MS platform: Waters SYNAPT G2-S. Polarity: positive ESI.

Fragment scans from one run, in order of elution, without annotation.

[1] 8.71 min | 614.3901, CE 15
DOMINANT, > 50 %: m/z 614.3899

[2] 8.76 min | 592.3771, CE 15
DOMINANT, > 50 %: m/z 592.3772
TRACE, ≤ 4 %: m/z 573.3570

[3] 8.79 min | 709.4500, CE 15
DOMINANT, > 50 %: m/z 709.4505
TRACE, ≤ 4 %: m/z 691.9221

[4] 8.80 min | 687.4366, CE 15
DOMINANT, > 50 %: m/z 687.4376
TRACE, ≤ 4 %: m/z 686.0927 686.4242 686.7612 687.2275 687.4833

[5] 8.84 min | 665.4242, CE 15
DOMINANT, > 50 %: m/z 665.4244
TRACE, ≤ 4 %: m/z 665.3257 665.4905

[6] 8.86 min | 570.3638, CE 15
DOMINANT, > 50 %: m/z 570.3642
TRACE, ≤ 4 %: m/z 549.0090 556.3383 556.5870 561.6736

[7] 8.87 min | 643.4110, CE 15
DOMINANT, > 50 %: m/z 643.4114
TRACE, ≤ 4 %: m/z 641.7368

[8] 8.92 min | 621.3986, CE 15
DOMINANT, > 50 %: m/z 621.3981

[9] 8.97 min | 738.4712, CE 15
DOMINANT, > 50 %: m/z 738.4715
TRACE, ≤ 4 %: m/z 89.0597 547.1817 673.4019 715.1141 718.4282 723.9395

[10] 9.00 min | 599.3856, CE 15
DOMINANT, > 50 %: m/z 599.3853
TRACE, ≤ 4 %: m/z 598.0391 598.3656 598.3748 598.5635 598.7003 598.7172 598.9013 598.9681 599.0604 599.1641 599.6114 599.8419 599.8518

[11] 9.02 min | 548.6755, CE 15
DOMINANT, > 50 %: m/z 548.6740
TRACE, ≤ 4 %: m/z 89.0597 104.1077 184.0729 223.9938 367.1338 418.3349 500.9709 505.3447 519.9033 523.5719 529.3191 529.6713 537.7230

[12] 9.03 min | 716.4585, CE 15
DOMINANT, > 50 %: m/z 716.4582
TRACE, ≤ 4 %: m/z 133.0880 470.9410 581.8636 674.4089 684.4261 687.5385 687.9404 704.3553 706.7264 706.7485 712.0704 712.1795 714.7900

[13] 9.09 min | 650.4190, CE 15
DOMINANT, > 50 %: m/z 650.4180
TRACE, ≤ 4 %: m/z 631.3932

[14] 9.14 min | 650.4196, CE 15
DOMINANT, > 50 %: m/z 650.4191
TRACE, ≤ 4 %: m/z 89.0597 431.2687 492.1091 581.3528 601.3611 609.6201 624.7217 629.3669 639.5961 639.8077 640.1187

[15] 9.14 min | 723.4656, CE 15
DOMINANT, > 50 %: m/z 723.4667
TRACE, ≤ 4 %: m/z 471.2832 568.8423 629.2263 688.0461 700.4406 706.6846 712.1118 714.9547

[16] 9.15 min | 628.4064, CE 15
DOMINANT, > 50 %: m/z 628.4061
TRACE, ≤ 4 %: m/z 114.0038 557.0077 609.9360 613.8715 619.1187

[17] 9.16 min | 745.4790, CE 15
DOMINANT, > 50 %: m/z 745.4791
TRACE, ≤ 4 %: m/z 89.0610 147.1023 184.0741 497.0989 536.3458 566.3536 654.3674 664.6797 699.4407 717.8069 728.0975 728.6871 734.1321

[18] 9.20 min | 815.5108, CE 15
DOMINANT, > 50 %: m/z 815.5114
TRACE, ≤ 4 %: m/z 729.4022 730.4045

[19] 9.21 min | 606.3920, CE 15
DOMINANT, > 50 %: m/z 606.3936
TRACE, ≤ 4 %: m/z 89.0598 184.0767 381.7184 437.3568 465.9503 473.6716 502.3101 533.0253 587.6971 598.5891 601.2173

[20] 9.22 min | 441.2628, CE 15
DOMINANT, > 50 %: m/z 441.2627
MINOR, 4–15 %: m/z 133.1009 182.9940 271.1482 271.7512 280.2180 315.1760 322.2711 322.6762 323.2661 325.3120 331.1768 338.7405 427.0609

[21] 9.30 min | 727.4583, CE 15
DOMINANT, > 50 %: m/z 727.4584
TRACE, ≤ 4 %: m/z 89.0596 103.0783 133.0876 539.0055 540.1200 559.5554 641.3477 645.8076 646.6852 697.9280 713.4438 717.4579 718.7159

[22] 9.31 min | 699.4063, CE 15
DOMINANT, > 50 %: m/z 699.4094
TRACE, ≤ 4 %: m/z 184.0722 475.2888 547.1098 569.8293 589.1249 661.8818 663.9786 666.5557 674.8168 680.0634 688.4219 689.2084 692.2989

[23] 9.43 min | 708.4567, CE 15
DOMINANT, > 50 %: m/z 708.4590
TRACE, ≤ 4 %: m/z 89.0605 133.0866 199.0950 533.5837 622.3864 660.3990 673.6750 687.2891 689.4176 697.8358 701.5783 704.3810 706.9077

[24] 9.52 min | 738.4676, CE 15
DOMINANT, > 50 %: m/z 738.4686
MINOR, 4–15 %: m/z 89.0596 725.4408 727.4434
TRACE, ≤ 4 %: m/z 702.1045 702.9138 704.6672 713.4463 715.1345 723.7114 724.0248 727.1227 729.4467 736.9638

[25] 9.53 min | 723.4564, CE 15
DOMINANT, > 50 %: m/z 723.4554
MINOR, 4–15 %: m/z 89.0587 133.0856 628.3953 651.0717 666.4844 692.0269 697.7607 704.8151 709.8392 712.4339 714.9312 715.5522 716.4515

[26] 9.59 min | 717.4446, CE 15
DOMINANT, > 50 %: m/z 717.4459
MINOR, 4–15 %: m/z 89.0605 184.0740 626.3862 636.3981 674.5155 688.0867 692.2402 694.9243 699.9989 703.8433 707.2730 707.7678 712.0458

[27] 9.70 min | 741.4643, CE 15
DOMINANT, > 50 %: m/z 741.4606
MINOR, 4–15 %: m/z 184.0740 493.8261 697.1063 714.7673 719.4509 723.7059 723.9633 730.3648 731.7922 731.9549 736.9228 738.8795 739.9608

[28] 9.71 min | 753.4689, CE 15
DOMINANT, > 50 %: m/z 753.4714
MINOR, 4–15 %: m/z 461.2657 495.7083 577.8541 582.3546 654.0087 692.8860 717.4380 721.6583 731.9513 741.8696 742.0638 742.1187 745.3153

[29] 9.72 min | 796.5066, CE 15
DOMINANT, > 50 %: m/z 739.4677 796.4955 796.5134
MAJOR, 15–50 %: m/z 89.0605 133.0870 184.0733 465.2900 480.2783 652.0713 778.7316 783.0734 786.4956 787.8089 790.4815

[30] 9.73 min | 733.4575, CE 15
DOMINANT, > 50 %: m/z 184.0746 733.4485 733.4678
MINOR, 4–15 %: m/z 86.0982 89.0602 133.0850 177.1109 643.1014 680.5702 709.4439 712.4483 722.6140 723.4714 728.6922

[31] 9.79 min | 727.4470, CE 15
DOMINANT, > 50 %: m/z 727.4491
MINOR, 4–15 %: m/z 89.0604 133.0855 213.1100 439.2513 533.9154 584.0227 626.7209 680.4265 695.0321 695.2620 713.2000 716.4728 723.8599

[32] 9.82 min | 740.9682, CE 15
DOMINANT, > 50 %: m/z 739.4415
MAJOR, 15–50 %: m/z 89.0595 715.0556 720.4623 722.9759 725.3048 726.7739 727.0487 727.4666 730.1202 730.9487 733.8726 738.9577 740.9641

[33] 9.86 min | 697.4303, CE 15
DOMINANT, > 50 %: m/z 697.4293
MINOR, 4–15 %: m/z 89.0601 504.3183 520.9661 559.1758 584.3672 669.0687 670.8439 679.2796 681.2971 681.4147 688.4295 688.8108 691.2666

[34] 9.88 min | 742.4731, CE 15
DOMINANT, > 50 %: m/z 621.4832
MAJOR, 15–50 %: m/z 89.0601 184.0749 556.8275 713.9472
MINOR, 4–15 %: m/z 199.0969 297.6771 485.2904 491.6942 530.6467 541.3327 591.8798 644.4189 730.2397

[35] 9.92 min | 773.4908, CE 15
DOMINANT, > 50 %: m/z 773.4822
MINOR, 4–15 %: m/z 89.0602 386.2497 508.6545 647.4085 729.1352 738.8680 760.1394 765.0505 765.0654 767.7193 768.9156 771.6652 771.7370

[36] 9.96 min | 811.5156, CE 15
DOMINANT, > 50 %: m/z 811.5035
MAJOR, 15–50 %: m/z 184.0739 811.5272
MINOR, 4–15 %: m/z 572.6867 580.3652 776.4830 777.4635 783.5356 785.8970 794.4712 800.5085 802.3610 803.0037 804.7217

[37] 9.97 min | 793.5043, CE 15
DOMINANT, > 50 %: m/z 793.4930
MAJOR, 15–50 %: m/z 759.4761 793.5127
MINOR, 4–15 %: m/z 133.0857 184.0753 762.4831 764.9681 765.3055 771.4754 772.9995 773.6920 780.0840 783.3151 785.4872

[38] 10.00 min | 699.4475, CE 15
DOMINANT, > 50 %: m/z 184.0736 671.2173 676.6860 687.4767 688.8281
MAJOR, 15–50 %: m/z 661.8350 668.8107 670.4243 675.9267 683.9321 686.2310 687.7622 690.8703 694.4302

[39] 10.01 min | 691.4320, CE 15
DOMINANT, > 50 %: m/z 669.6332 680.0253 680.5889 682.4207 691.4269
MAJOR, 15–50 %: m/z 213.1089 369.3735 563.1638 625.9409 673.0771 680.2405 680.4184 682.9282 689.9266

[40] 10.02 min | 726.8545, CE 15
DOMINANT, > 50 %: m/z 726.8539
MAJOR, 15–50 %: m/z 714.6132 714.7775 718.0276
MINOR, 4–15 %: m/z 434.7604 698.6105 706.6818 708.1616 708.5744 710.3033 715.6606 717.7263 721.4412 723.4753

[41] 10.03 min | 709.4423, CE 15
DOMINANT, > 50 %: m/z 709.4485
MINOR, 4–15 %: m/z 553.3334 671.1515 676.0366 683.0981 687.4113 697.2595 697.4377 697.4493 697.7582 698.4358 699.4323 703.3499 705.1027

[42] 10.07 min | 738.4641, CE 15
DOMINANT, > 50 %: m/z 738.4636
MINOR, 4–15 %: m/z 679.8131 690.0975 691.6412 705.6572 725.7800 733.3343
TRACE, ≤ 4 %: m/z 687.9347 700.0910 701.9330 707.2764 723.9636 726.6140 736.9594

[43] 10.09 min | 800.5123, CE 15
DOMINANT, > 50 %: m/z 800.5076
MINOR, 4–15 %: m/z 475.5408 480.4540 553.9357 563.3500 679.4222 752.0426 764.9001 779.8849 785.7637 788.8915 790.0703 790.1594 795.0496

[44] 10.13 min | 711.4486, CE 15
DOMINANT, > 50 %: m/z 526.5667 666.1183 683.6713 699.7610 711.4485
MAJOR, 15–50 %: m/z 475.2884 576.9306 579.9375 621.3915 670.9466 671.2241 697.4448 699.4185 709.4445

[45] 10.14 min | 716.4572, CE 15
DOMINANT, > 50 %: m/z 716.4484
MAJOR, 15–50 %: m/z 645.4044 662.6299 666.5995 695.1876 710.1518 712.0397 716.4600
MINOR, 4–15 %: m/z 421.3051 690.6552 692.4458 707.4319 708.2950 708.9380

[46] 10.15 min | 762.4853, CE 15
DOMINANT, > 50 %: m/z 184.0742
MAJOR, 15–50 %: m/z 89.0596 185.0747 431.2664 574.5543 684.1744 705.8954 713.2031 744.4588 748.7886 749.8790 751.2925 760.9552 762.4946

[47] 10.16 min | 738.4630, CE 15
DOMINANT, > 50 %: m/z 738.4615
MINOR, 4–15 %: m/z 431.2643 447.2641 533.0420 641.6679 682.8322 692.7808 704.4261 710.7703 724.0436 724.2104 727.1039 729.7739 732.7576

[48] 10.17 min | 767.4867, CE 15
DOMINANT, > 50 %: m/z 767.4842
MAJOR, 15–50 %: m/z 765.8047
MINOR, 4–15 %: m/z 428.7615 723.7051 727.1423 739.0569 739.4594 746.4824 749.7250 753.6481 755.8668 756.4680 765.8549 765.9813

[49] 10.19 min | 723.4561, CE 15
DOMINANT, > 50 %: m/z 683.8065 686.0385 705.4374 714.6053 723.4572
MAJOR, 15–50 %: m/z 464.8265 575.7493 673.5136 692.4401 698.8745 702.4252 708.6130 712.4446 714.2988

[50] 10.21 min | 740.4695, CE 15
DOMINANT, > 50 %: m/z 701.4260 716.6255 730.0679 738.9586 740.4665
MAJOR, 15–50 %: m/z 133.0862 614.1234 692.2282 707.2968 719.4993 724.6841 737.7916 738.8569 738.8820

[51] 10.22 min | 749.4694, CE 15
DOMINANT, > 50 %: m/z 749.4590
MAJOR, 15–50 %: m/z 516.3109 601.3622 709.4476 724.2920 726.1643 733.5002 735.4462 738.4534 739.6985 741.2969 741.7772 742.9057 747.9535

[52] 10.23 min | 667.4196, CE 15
DOMINANT, > 50 %: m/z 593.8481 621.1937 667.4155
MAJOR, 15–50 %: m/z 431.2600 467.7846 493.9733 532.1143 550.3263 570.9505 615.3846 651.2447 653.4150 663.5230 665.3087

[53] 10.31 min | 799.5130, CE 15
DOMINANT, > 50 %: m/z 799.5072
MAJOR, 15–50 %: m/z 89.0587 524.4875 568.0341 622.3970 727.2068 740.8387 768.0851 772.4958 797.4021 797.6938 797.8479 799.5242
MINOR, 4–15 %: m/z 768.6429

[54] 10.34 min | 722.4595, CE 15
DOMINANT, > 50 %: m/z 89.0600 501.5487 607.3871 677.7448 692.7854 710.1044 710.6293 711.8467 722.4492
MAJOR, 15–50 %: m/z 479.7941 626.3775 642.0574 643.1501 675.4193

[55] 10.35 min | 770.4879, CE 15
DOMINANT, > 50 %: m/z 770.4779 770.4924
MAJOR, 15–50 %: m/z 495.3021 761.1097
MINOR, 4–15 %: m/z 334.3919 514.2220 665.7370 713.4086 719.7584 727.9716 733.8111 752.8748 758.8707 768.7032

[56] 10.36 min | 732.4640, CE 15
DOMINANT, > 50 %: m/z 732.4601
MAJOR, 15–50 %: m/z 184.0747
MINOR, 4–15 %: m/z 86.0967 475.2934 646.2186 685.2770 690.4097 702.1138 714.8205 715.5377 717.4563 721.4481 722.2943 724.2777

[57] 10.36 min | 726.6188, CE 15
DOMINANT, > 50 %: m/z 712.8478 722.0669 726.6168
MAJOR, 15–50 %: m/z 403.2400 559.4252 579.4194 646.4966 671.2296 682.0212 694.7729 702.1066 713.6087 718.9574 719.1080

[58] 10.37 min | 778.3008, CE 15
DOMINANT, > 50 %: m/z 597.4780 597.4862 721.4755 765.2681 765.8129
MAJOR, 15–50 %: m/z 517.3339 575.5022 598.4914 650.0654 740.7481 765.0696 765.4781 776.6640 776.6815

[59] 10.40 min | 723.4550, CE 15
DOMINANT, > 50 %: m/z 723.4557
MAJOR, 15–50 %: m/z 399.2372 422.0625 501.1347 598.3689 623.4006 627.4233 646.2380 685.8121 701.2607 711.4422 712.6465 714.9337 718.4578

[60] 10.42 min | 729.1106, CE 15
DOMINANT, > 50 %: m/z 709.7708 715.6644 719.2873 727.4622 729.1105
MAJOR, 15–50 %: m/z 184.0757 350.2204 680.7043 702.7856 703.4464 706.4791 707.3054 709.4374 712.3228
